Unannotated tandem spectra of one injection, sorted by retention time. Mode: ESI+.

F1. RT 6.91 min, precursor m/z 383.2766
VS [> 70 %] | 383.2766
M [10–30 %] | 77.0049; 120.0872; 233.1527
W [≤ 10 %] | 90.9769; 129.1462; 195.2067; 202.1329; 246.1122; 311.2536; 340.3150

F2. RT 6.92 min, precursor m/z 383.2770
VS [> 70 %] | 383.2729
W [≤ 10 %] | 83.0617; 91.0536; 167.0671; 195.0999; 222.9603; 232.2135; 246.1054; 247.1094; 294.1404; 338.3055; 381.7626

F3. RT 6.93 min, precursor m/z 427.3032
VS [> 70 %] | 90.9762; 427.3024
M [10–30 %] | 158.9667; 226.9508; 425.2884
W [≤ 10 %] | 99.0445; 127.1137; 152.0219; 175.1445; 242.8410; 302.1514; 315.1132; 357.1507; 358.1455; 369.2934; 370.1689; 373.2125; 376.0818; 403.2108; 424.4414; 425.2109; 425.4073

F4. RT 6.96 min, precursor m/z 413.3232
VS [> 70 %] | 413.3228
M [10–30 %] | 80.0223; 107.9688; 119.0845; 221.1486; 247.1725; 371.1599
W [≤ 10 %] | 147.0593; 203.1037; 238.1141; 275.0223; 275.1987; 297.2444; 344.2150; 375.1544; 411.2762

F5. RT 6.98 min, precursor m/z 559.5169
VS [> 70 %] | 559.5172
M [10–30 %] | 226.9500
W [≤ 10 %] | 128.9544; 130.1554; 133.0994; 150.9346; 185.8925; 216.9191; 217.1016; 218.9375; 255.2411; 275.8299; 283.2629; 285.0193; 288.1603; 289.3172; 291.1587; 311.2911; 312.2965; 331.2417; 352.9127; 357.1441; 375.3190; 391.3004; 426.9771; 477.3284; 493.0333; 502.3939; 510.4909; 519.3950; 554.1207; 556.4882; 556.5258; 557.4124; 557.4484; 557.5380

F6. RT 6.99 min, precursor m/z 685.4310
VS [> 70 %] | 685.4369
M [10–30 %] | 216.9223; 414.7825
W [≤ 10 %] | 90.9786; 116.9948; 130.8784; 158.9632; 161.0753; 182.8948; 206.8993; 213.2050; 226.9580; 242.9292; 274.1330; 274.2695; 288.9408; 313.2975; 326.9156; 336.9277; 357.1510; 388.3568; 392.8375; 404.9169; 410.0756; 425.3822; 452.9517; 498.8220; 500.1574; 516.4418; 537.4160; 550.1608; 558.8149; 559.4897; 567.3776; 568.7775; 669.2111

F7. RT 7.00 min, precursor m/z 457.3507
VS [> 70 %] | 457.3495
M [10–30 %] | 184.8916
W [≤ 10 %] | 128.9550; 137.0584; 164.9353; 186.9945; 212.1985; 226.2223; 226.9415; 252.8817; 253.8773; 283.2574; 321.1680; 323.1278; 333.2094; 341.0020; 381.2287; 431.3047; 455.2294; 455.2671; 455.3386

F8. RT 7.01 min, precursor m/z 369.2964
VS [> 70 %] | 369.2970
W [≤ 10 %] | 88.0742; 131.1638; 139.1107; 184.8865; 200.2038; 211.0897; 262.2634; 283.0379; 299.1338; 314.0345; 332.0642; 335.1782; 367.1328

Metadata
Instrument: maXis
Method: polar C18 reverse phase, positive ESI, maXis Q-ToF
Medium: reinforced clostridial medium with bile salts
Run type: medium control
Strain: Bacteroides ovatus 3_8_47FAA
Time: 72 h anaerobic incubation
Extract: methanol
Study: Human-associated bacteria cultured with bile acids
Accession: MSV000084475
